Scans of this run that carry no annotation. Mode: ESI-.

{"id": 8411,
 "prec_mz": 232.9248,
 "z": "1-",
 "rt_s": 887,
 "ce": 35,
 "m_z": [59.0136,154.9470],
 "ab": [100,5]}

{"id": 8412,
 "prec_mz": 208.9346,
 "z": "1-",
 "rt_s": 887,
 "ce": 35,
 "m_z": [44.9979,59.0135,68.9955,78.9588,83.0385,112.9853,202.0913],
 "ab": [10,37,100,28,7,41,7]}

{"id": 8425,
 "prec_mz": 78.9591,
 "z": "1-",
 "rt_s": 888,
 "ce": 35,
 "m_z": [44.3935,45.8482,48.0703,48.2999,50.7276,55.3499,57.1574,58.1249,60.0169,61.0178,62.9639,65.7855,65.9572,67.2805,69.7141,76.9130,78.9588],
 "ab": [2,2,3,3,6,3,2,2,4,3,4,2,2,3,3,3,100]}

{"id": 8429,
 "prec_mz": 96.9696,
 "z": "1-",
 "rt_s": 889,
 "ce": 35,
 "m_z": [76.9698,78.9588,96.9693],
 "ab": [3,100,7]}

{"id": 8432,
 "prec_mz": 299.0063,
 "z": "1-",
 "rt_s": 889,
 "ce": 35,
 "m_z": [59.0136,59.9147,71.8772,78.9588,89.0211,96.9693,98.8886,129.0011,174.9921,217.0025,233.8549],
 "ab": [100,3,2,22,8,15,3,4,28,38,2]}

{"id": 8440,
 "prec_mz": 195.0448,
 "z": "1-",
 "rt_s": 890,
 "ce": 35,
 "m_z": [42.0093,59.0136,59.0469,60.0532,61.0594,68.9955,78.9588,87.0418,88.0148,88.0481,89.0211,89.0543,90.0273,96.9693,112.0148,113.0210,114.0273,195.0445],
 "ab": [5,10,5,14,18,13,45,22,44,50,100,26,15,34,28,74,52,5]}

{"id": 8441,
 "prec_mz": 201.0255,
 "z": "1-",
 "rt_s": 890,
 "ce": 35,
 "m_z": [59.0136],
 "ab": [100]}

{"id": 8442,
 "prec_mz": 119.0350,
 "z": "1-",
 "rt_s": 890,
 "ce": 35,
 "m_z": [59.0136],
 "ab": [100]}

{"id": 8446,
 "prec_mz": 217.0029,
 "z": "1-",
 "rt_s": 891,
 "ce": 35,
 "m_z": [59.0136,60.0169,78.9589,98.9990,133.9266,157.9438,175.9954,211.8061,215.0529],
 "ab": [100,44,4,3,4,4,5,4,4]}

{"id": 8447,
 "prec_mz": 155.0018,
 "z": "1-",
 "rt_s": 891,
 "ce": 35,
 "m_z": [59.0136],
 "ab": [100]}

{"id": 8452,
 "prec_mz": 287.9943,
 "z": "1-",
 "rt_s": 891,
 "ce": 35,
 "m_z": [59.0136,143.9518,203.9730],
 "ab": [100,5,3]}

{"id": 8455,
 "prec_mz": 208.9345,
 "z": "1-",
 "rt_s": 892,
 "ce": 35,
 "m_z": [44.9979,45.9347,59.0136,64.8999,68.9955,78.9588,86.0602,112.9852,138.9840,154.9471],
 "ab": [8,6,24,5,100,26,7,28,6,8]}

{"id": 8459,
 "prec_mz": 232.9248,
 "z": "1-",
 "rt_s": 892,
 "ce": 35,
 "m_z": [59.0135,154.9469],
 "ab": [100,5]}

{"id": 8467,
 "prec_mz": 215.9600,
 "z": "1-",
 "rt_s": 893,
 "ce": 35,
 "m_z": [55.3764,59.0136,59.8633,70.4165,74.5378,105.4171,106.0173,121.5722,149.5954,149.6169,149.6266,171.9699],
 "ab": [10,100,8,8,9,10,8,9,7,11,10,18]}

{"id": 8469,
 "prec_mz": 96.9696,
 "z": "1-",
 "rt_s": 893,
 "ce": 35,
 "m_z": [76.9698,78.9588,96.9693],
 "ab": [2,100,6]}

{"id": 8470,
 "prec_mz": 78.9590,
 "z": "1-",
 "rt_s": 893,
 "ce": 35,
 "m_z": [50.7273,52.4877,55.5047,61.0179,62.0487,62.9639,78.9588],
 "ab": [4,3,3,6,3,5,100]}

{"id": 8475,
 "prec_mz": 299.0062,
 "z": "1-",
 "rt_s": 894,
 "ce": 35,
 "m_z": [59.0136,78.9588,89.0211,96.9693,103.8815,106.0904,129.0008,155.0271,174.9920,182.9883,191.0640,212.8067,217.0025,239.0098],
 "ab": [100,15,7,9,2,2,5,2,21,2,2,2,36,3]}

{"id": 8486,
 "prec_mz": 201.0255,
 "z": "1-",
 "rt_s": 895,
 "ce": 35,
 "m_z": [59.0136],
 "ab": [100]}

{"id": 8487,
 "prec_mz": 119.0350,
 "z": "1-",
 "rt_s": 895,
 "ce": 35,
 "m_z": [59.0135],
 "ab": [100]}

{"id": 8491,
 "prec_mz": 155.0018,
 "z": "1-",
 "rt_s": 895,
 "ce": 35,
 "m_z": [59.0136],
 "ab": [100]}

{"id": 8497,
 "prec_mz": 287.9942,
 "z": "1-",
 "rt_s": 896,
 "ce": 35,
 "m_z": [59.0136,112.9853,143.9516,203.9724],
 "ab": [100,2,3,2]}

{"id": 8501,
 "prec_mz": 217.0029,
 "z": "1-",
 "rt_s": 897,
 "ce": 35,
 "m_z": [44.9720,59.0136,60.0169,67.0904,174.9927,175.9958],
 "ab": [3,100,46,3,3,4]}

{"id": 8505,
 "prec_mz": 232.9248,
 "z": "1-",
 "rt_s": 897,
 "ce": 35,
 "m_z": [59.0136,154.9470,214.9136],
 "ab": [100,5,2]}

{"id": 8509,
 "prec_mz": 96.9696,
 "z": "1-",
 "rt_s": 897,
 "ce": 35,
 "m_z": [76.9698,78.9588,96.9693],
 "ab": [3,100,6]}

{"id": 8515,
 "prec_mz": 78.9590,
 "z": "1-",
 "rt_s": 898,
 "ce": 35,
 "m_z": [49.5398,50.7280,54.6750,55.4065,58.4379,59.0135,60.0170,61.0178,62.9638,73.1934,74.5173,78.9588],
 "ab": [2,4,3,3,3,4,3,5,6,3,2,100]}

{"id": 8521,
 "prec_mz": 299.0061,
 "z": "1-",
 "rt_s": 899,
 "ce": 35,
 "m_z": [59.0135,78.9588,89.0210,96.9693,112.9852,129.0013,144.9300,163.1573,174.9921,187.8919,198.9050,217.0025,274.0383],
 "ab": [100,18,7,15,3,3,2,2,19,2,3,28,2]}

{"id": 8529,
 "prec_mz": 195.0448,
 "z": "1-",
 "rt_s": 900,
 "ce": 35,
 "m_z": [41.9982,59.0136,78.9589,88.0148,88.0480,89.0210,89.0544,113.0210,114.0272,144.8729],
 "ab": [40,64,56,47,54,100,41,67,85,37]}

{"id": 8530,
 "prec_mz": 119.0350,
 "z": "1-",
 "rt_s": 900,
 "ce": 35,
 "m_z": [59.0136],
 "ab": [100]}

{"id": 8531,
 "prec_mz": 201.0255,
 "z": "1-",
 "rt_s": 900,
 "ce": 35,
 "m_z": [40.0629,40.0685,59.0136,87.0715,195.0731],
 "ab": [5,5,100,5,5]}

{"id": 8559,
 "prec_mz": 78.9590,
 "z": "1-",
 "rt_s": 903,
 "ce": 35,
 "m_z": [41.3791,47.2295,50.7268,50.7280,62.9638,64.0064,67.7821,68.1654,76.4289,78.9588],
 "ab": [3,3,4,7,5,6,3,3,3,100]}

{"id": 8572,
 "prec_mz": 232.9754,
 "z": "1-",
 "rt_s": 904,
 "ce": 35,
 "m_z": [46.9853,59.0136,95.9487,131.0850],
 "ab": [3,100,2,2]}

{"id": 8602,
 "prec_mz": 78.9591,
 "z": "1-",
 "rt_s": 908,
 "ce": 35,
 "m_z": [42.1893,45.8316,47.9017,49.6826,51.1539,52.9625,55.1126,55.3881],
 "ab": [84,86,100,96,84,95,72,93]}

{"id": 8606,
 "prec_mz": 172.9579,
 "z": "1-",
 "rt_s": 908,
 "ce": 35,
 "m_z": [50.9725,58.8919,72.8897,97.1027,97.1060],
 "ab": [84,85,90,100,88]}

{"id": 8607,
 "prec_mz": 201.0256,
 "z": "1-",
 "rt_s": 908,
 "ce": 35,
 "m_z": [40.1017,40.2997,51.6178,59.6226,62.4185,71.2823,87.0307,103.7163,149.6071,149.6147,149.6233,149.6314,166.8971,182.2612],
 "ab": [50,44,55,48,46,49,52,62,60,83,100,77,54,54]}

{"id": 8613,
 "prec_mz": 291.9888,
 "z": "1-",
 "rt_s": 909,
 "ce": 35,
 "m_z": [59.0136,86.0684,90.9886,114.8368,130.9433,143.1627,172.9538,187.9783,207.9666,220.0168,242.8550],
 "ab": [100,4,4,3,4,3,9,4,4,3,5]}

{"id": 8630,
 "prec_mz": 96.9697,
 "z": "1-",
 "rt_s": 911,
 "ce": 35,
 "m_z": [40.0189,41.9982,78.9588,96.9693],
 "ab": [3,2,100,6]}

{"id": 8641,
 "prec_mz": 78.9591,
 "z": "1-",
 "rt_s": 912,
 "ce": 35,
 "m_z": [45.9932,46.9694,48.0995,50.7283,57.3621,58.5310,59.0952,62.9640,64.0064,75.2130,76.1011,78.9588],
 "ab": [4,2,2,3,2,2,2,5,8,2,2,100]}

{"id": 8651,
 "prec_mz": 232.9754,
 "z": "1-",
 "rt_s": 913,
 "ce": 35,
 "m_z": [59.0136,154.9468],
 "ab": [100,3]}

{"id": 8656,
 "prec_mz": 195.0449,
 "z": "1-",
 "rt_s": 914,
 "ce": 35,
 "m_z": [42.0093,44.0249,59.0469,60.0531,61.0594,67.0188,68.0250,78.9588,87.0418,88.0148,88.0480,89.0210,89.0543,90.0273,96.9693,112.0148,113.0210,114.0273],
 "ab": [7,5,8,21,17,5,7,93,18,45,51,100,23,18,90,36,69,62]}

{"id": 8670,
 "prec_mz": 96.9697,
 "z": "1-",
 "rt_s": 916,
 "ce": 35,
 "m_z": [78.9588,96.9693],
 "ab": [100,6]}

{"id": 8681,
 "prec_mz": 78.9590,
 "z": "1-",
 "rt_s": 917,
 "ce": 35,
 "m_z": [41.6284,43.2214,43.6421,45.9931,50.7275,62.9639,64.0064,75.0888,76.0839,78.9588],
 "ab": [2,2,1,3,2,4,17,1,2,100]}

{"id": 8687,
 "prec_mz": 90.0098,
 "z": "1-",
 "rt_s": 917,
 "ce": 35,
 "m_z": [40.0574,41.0434,41.9982,42.9267,58.0057,59.9850,64.0065,73.9142,90.0095],
 "ab": [1,1,4,1,2,33,3,1,100]}

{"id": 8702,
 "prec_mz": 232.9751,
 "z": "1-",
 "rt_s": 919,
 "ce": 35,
 "m_z": [59.0136],
 "ab": [100]}

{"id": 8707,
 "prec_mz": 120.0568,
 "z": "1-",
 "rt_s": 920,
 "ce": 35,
 "m_z": [59.0136,60.0169,120.0564],
 "ab": [98,100,3]}

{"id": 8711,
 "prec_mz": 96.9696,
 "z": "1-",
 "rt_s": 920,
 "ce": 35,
 "m_z": [78.9588,96.9693],
 "ab": [100,6]}

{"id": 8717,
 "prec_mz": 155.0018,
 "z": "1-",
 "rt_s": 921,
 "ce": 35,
 "m_z": [59.0135,68.0139],
 "ab": [100,3]}

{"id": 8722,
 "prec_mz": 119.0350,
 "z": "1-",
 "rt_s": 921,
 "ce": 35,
 "m_z": [59.0135],
 "ab": [100]}

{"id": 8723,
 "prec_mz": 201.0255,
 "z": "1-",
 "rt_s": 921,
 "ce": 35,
 "m_z": [41.7073,46.1299,49.4655,49.6871,53.4180,53.4896,57.7766,71.1626,83.5216,86.1512,142.9129,144.2462,149.6003,149.6190,149.6300,175.4952,181.2791],
 "ab": [55,67,49,46,47,47,48,56,54,49,51,45,52,100,56,52,51]}

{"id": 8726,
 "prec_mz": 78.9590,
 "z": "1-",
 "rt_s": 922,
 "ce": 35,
 "m_z": [40.5240,40.7270,41.2251,41.3756,42.7222,44.3924,44.7335,60.4070,63.5315,68.3896,76.0885],
 "ab": [81,74,82,100,79,76,80,81,86,88,80]}

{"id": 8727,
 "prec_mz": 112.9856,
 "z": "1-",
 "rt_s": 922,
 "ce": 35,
 "m_z": [40.2109,41.0787,41.2072,41.4054,42.3520,43.9010,50.7275,53.8471,69.7192,70.8123,71.1343,71.2755,77.2160,88.8264,92.0469,93.0734,94.3155],
 "ab": [75,74,57,60,68,77,100,85,71,76,66,71,76,74,71,78,74]}

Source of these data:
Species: Homo sapiens
Mass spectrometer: Thermo Orbitrap Fusion Lumos Tribrid
Preparation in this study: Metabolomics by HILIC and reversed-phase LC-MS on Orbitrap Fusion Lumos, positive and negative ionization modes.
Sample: method: HILIC negative mode; material: CAR-T cells; treatment: rapamycin (mTOR inhibitor); health: leukemia, short-term responder to CD19 CAR T therapy
Data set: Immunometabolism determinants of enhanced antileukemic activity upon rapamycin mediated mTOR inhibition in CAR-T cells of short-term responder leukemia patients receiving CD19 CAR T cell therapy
